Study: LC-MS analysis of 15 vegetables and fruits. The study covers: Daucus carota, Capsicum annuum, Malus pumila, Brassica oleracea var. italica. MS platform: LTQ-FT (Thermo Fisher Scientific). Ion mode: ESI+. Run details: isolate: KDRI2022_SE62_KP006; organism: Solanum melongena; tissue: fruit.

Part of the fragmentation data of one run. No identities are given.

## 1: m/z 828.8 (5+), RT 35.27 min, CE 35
806.3 27
947.0 16
971.2 9
971.9 14
974.7 8
975.8 52
976.5 37
979.2 15
999.3 7
1003.3 32
1007.0 13
1007.8 100
1008.9 11
1262.4 15

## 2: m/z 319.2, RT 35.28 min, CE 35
277.1 100
284.1 71
301.2 16
302.1 20

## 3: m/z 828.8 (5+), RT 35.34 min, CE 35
802.7 9
806.4 39
946.6 9
947.5 9
967.0 8
971.6 21
975.0 18
976.0 100
979.3 26
1002.7 15
1003.4 36
1007.4 92
1008.1 63
1262.4 24

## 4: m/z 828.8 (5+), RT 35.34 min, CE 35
806.3 39
942.5 10
947.4 12
971.0 12
971.8 19
975.7 83
976.5 41
979.3 18
1003.2 42
1004.0 15
1007.5 100
1008.3 57
1262.1 13
1263.1 18

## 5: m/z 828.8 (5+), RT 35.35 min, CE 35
802.6 9
806.2 29
946.6 10
947.3 9
971.5 13
974.6 8
975.9 82
979.4 9
999.0 7
1002.9 27
1003.6 14
1007.1 20
1007.7 100
1262.5 17

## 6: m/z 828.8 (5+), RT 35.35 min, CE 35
800.6 5
802.9 9
806.4 24
947.2 21
971.1 10
971.9 10
975.3 15
976.2 84
979.1 14
1003.0 16
1003.8 20
1007.1 18
1007.9 100
1262.3 13

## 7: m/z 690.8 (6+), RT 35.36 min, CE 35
672.1 4
777.8 4
780.5 8
783.6 9
797.2 5
802.9 27
806.3 100
809.7 8
946.6 5
947.4 15
979.2 12

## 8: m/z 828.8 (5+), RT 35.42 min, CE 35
802.5 7
806.3 32
947.1 18
972.0 15
975.1 17
976.0 77
979.2 15
998.7 10
1003.2 34
1006.9 11
1007.7 100
1008.7 7
1011.7 8
1262.6 13

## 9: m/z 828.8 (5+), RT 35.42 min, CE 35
806.1 27
806.8 11
809.9 7
947.2 21
971.4 18
972.4 8
975.0 19
976.0 77
979.5 15
1000.6 9
1003.3 41
1007.5 100
1008.4 36
1262.3 17

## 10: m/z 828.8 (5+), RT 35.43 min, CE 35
802.6 8
806.3 33
946.5 9
947.4 15
971.7 19
975.2 8
975.9 100
978.8 10
979.5 8
1002.9 31
1003.6 15
1007.3 64
1007.9 88
1262.2 19

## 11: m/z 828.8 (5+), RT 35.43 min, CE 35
802.7 16
806.3 35
947.3 19
971.5 18
974.8 10
975.6 52
976.4 85
978.9 19
1003.1 32
1004.0 16
1007.5 100
1008.3 42
1262.3 21
1263.2 11

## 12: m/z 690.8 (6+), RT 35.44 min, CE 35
672.0 5
780.9 16
783.5 9
801.0 4
802.9 13
806.3 100
809.3 8
947.0 19
975.6 4
979.0 11

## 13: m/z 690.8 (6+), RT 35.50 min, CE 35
781.0 10
783.2 8
783.9 5
800.5 8
802.9 20
805.7 5
806.4 100
809.2 5
947.2 24
978.6 5
979.5 12

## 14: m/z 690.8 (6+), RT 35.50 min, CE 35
780.4 8
781.1 16
783.8 14
786.4 9
800.8 16
802.6 19
803.4 14
806.0 84
806.6 100
809.6 16
947.0 32
975.7 7
978.7 14
979.4 13

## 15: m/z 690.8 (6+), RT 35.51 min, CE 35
780.8 10
783.7 7
786.2 5
797.0 4
800.6 6
802.7 13
803.6 5
806.3 100
809.3 6
946.8 11
947.5 15
978.5 6
979.5 9

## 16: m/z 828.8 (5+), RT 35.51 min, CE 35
802.9 11
806.3 22
947.1 16
971.1 11
971.9 10
975.0 12
975.9 50
976.5 24
979.0 13
1002.7 9
1003.5 29
1007.0 6
1007.8 100
1262.2 7

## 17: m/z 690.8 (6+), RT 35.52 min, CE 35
780.7 12
783.2 8
784.0 5
799.3 4
802.5 10
803.3 10
806.3 100
809.7 8
947.4 22
979.0 8
979.8 5

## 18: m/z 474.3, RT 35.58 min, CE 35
165.0 11
222.0 100
236.1 8
456.3 8
457.3 24

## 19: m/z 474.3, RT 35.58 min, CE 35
164.9 9
222.0 100
223.0 20
236.0 7
456.4 6
457.3 19
458.4 10

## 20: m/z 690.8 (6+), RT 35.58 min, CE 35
672.1 10
781.1 12
783.4 13
786.3 9
800.3 7
800.9 7
802.5 20
803.3 15
806.2 100
806.9 35
809.7 9
946.8 13
947.5 18
979.0 13

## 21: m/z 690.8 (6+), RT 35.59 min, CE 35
780.4 9
781.2 7
783.1 9
783.8 4
786.4 8
800.6 10
802.8 22
806.3 100
809.2 4
946.9 20
978.9 13

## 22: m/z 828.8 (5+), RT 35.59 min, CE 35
802.9 10
806.4 47
946.9 10
947.6 14
971.4 15
975.7 80
976.5 66
979.3 19
1002.8 17
1003.6 33
1007.4 100
1008.3 81
1262.3 12
1263.0 13

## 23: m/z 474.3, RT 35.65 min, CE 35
164.9 8
222.0 100
236.1 8
456.3 8
457.3 23

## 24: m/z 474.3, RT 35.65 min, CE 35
164.9 10
222.1 100
223.1 43
236.0 7
456.4 5
457.3 18
458.3 20

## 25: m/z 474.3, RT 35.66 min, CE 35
164.9 13
166.0 8
222.1 100
223.1 98
224.1 33
236.0 6
237.1 8
294.2 4
457.3 10
458.3 34
459.3 26

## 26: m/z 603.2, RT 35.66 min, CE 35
250.1 9
251.2 5
297.0 38
411.2 100
429.2 5
557.3 4
585.2 91
586.1 6

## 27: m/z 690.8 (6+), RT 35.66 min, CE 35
777.9 4
780.7 9
781.5 4
783.3 10
786.5 4
800.5 9
802.8 17
803.6 6
805.7 4
806.4 100
809.3 9
946.9 12
947.8 7
979.3 11

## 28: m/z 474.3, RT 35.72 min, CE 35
164.9 10
222.0 100
236.1 8
456.3 10
457.4 21

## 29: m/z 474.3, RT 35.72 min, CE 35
164.9 10
222.0 100
223.1 34
236.0 6
456.2 4
457.3 17
458.3 17

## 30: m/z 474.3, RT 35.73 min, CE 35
165.0 10
166.0 8
222.0 100
223.1 95
224.0 28
236.1 7
237.1 7
294.3 4
457.3 9
458.3 35
459.3 25

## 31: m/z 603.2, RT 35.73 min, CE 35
250.2 13
251.1 5
297.1 38
411.1 100
429.3 6
557.3 4
585.2 91

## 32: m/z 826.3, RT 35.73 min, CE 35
382.3 8
396.0 5
413.2 7
574.2 20
605.2 6
634.3 100
652.3 10
780.3 10
808.3 81
809.3 10

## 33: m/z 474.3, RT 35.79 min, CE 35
164.9 12
165.9 7
222.0 100
223.1 94
224.1 31
236.0 7
237.1 7
294.2 5
457.4 10
458.3 29
459.3 26

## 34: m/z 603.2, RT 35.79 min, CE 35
250.1 11
251.1 6
297.1 35
411.2 100
429.1 5
557.2 5
585.2 94

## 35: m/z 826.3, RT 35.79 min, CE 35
382.2 11
413.2 6
574.2 24
605.3 6
634.3 100
652.2 9
780.4 8
808.3 75
809.4 10

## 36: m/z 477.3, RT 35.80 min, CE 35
164.9 9
165.9 10
167.0 7
222.1 69
223.1 100
224.1 89
225.0 44
236.0 4
237.0 9
238.1 8
458.5 5
459.3 29
460.3 57

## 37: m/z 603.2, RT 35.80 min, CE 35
250.1 11
251.1 9
297.0 28
298.1 22
411.2 60
412.2 72
558.3 4
585.2 31
586.2 100

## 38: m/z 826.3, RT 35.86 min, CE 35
382.2 14
413.1 5
574.3 29
605.3 4
634.3 100
652.3 9
780.5 9
807.3 5
808.3 71
809.3 10

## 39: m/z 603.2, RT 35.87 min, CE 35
250.1 9
251.1 10
297.0 28
298.0 20
323.1 8
324.0 6
411.2 53
412.2 64
430.3 6
557.2 6
558.3 12
585.2 32
586.2 100
587.3 11

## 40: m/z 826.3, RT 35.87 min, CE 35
382.2 14
413.2 6
528.3 5
574.2 32
575.2 9
605.3 5
634.3 100
635.3 38
652.3 8
780.4 8
781.3 5
808.3 67
809.3 39
810.4 5

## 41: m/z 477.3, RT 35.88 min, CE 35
164.9 11
165.9 8
166.9 6
222.0 58
223.1 100
224.1 86
225.1 40
236.1 6
237.1 5
238.1 5
458.5 8
459.3 27
460.3 57

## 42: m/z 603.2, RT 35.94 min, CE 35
297.1 13
298.1 10
323.1 27
324.1 23
341.0 11
342.1 8
411.2 25
412.3 33
430.3 11
557.2 19
558.3 28
585.2 35
586.2 100
587.2 31

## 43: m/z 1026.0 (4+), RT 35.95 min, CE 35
909.4 88
948.2 50
980.4 50
981.4 15
1041.5 50
1065.0 62
1065.7 22
1088.8 21
1179.3 24
1264.0 83
1363.1 58
1363.8 100
1376.6 13
1561.4 20

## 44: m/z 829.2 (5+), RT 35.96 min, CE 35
636.4 11
802.6 7
806.3 24
810.5 13
947.4 9
971.6 22
975.0 8
976.0 86
979.1 16
1002.9 22
1003.6 24
1006.9 14
1007.7 100
1262.4 15

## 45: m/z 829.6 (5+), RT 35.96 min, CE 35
802.6 12
806.4 58
947.2 23
971.3 19
972.0 15
975.6 69
976.4 77
978.8 12
979.6 14
1003.3 47
1004.2 12
1007.4 100
1008.3 86
1262.3 26

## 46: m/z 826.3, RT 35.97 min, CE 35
382.2 13
413.2 5
574.2 23
575.3 10
605.3 4
634.3 100
635.4 40
652.3 7
780.4 7
808.3 63
809.3 37
810.4 4

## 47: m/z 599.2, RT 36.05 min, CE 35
337.0 100
390.1 5
407.1 28
510.9 14

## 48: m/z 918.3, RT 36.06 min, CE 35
302.1 53
464.1 19
756.1 100

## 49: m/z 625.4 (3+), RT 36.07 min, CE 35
370.3 20
456.3 17
531.9 42
554.5 29
568.5 34
588.0 65
739.4 100
740.4 32
797.2 94
798.1 14
832.5 36
833.3 29
838.3 13
881.2 46

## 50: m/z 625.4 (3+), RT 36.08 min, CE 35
370.2 16
456.2 11
531.8 41
554.6 28
568.5 31
587.9 62
739.4 100
740.4 27
796.9 55
797.6 50
808.4 9
832.7 67
838.5 10
881.2 49

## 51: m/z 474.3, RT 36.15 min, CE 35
165.1 8
222.0 100
236.1 7
456.3 9
457.3 22

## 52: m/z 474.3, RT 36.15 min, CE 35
164.9 10
222.0 100
223.0 30
236.1 8
456.4 6
457.3 18
458.3 15

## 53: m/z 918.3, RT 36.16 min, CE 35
302.0 56
464.1 20
756.2 100

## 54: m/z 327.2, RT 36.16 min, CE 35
132.9 100
176.9 43
221.0 22
239.1 19
283.1 16
309.0 13

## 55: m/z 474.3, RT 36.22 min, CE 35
165.0 7
222.1 100
236.1 7
456.2 8
457.3 23

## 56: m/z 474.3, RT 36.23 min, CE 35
164.9 10
222.1 100
223.1 26
236.0 7
456.3 5
457.3 21
458.3 12

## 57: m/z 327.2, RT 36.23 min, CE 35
132.9 100
177.0 39
220.9 21
239.1 18
283.1 18
309.1 11

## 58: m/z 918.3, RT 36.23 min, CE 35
302.1 50
464.1 20
756.1 100

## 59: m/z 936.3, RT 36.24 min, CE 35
303.0 20
304.1 22
442.9 6
465.2 8
466.0 6
610.9 23
612.3 43
773.1 47
774.1 100
800.5 11
815.7 5
854.8 5
905.2 8
917.8 7

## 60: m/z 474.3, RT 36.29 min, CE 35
164.9 9
222.0 100
236.1 7
456.2 10
457.3 23
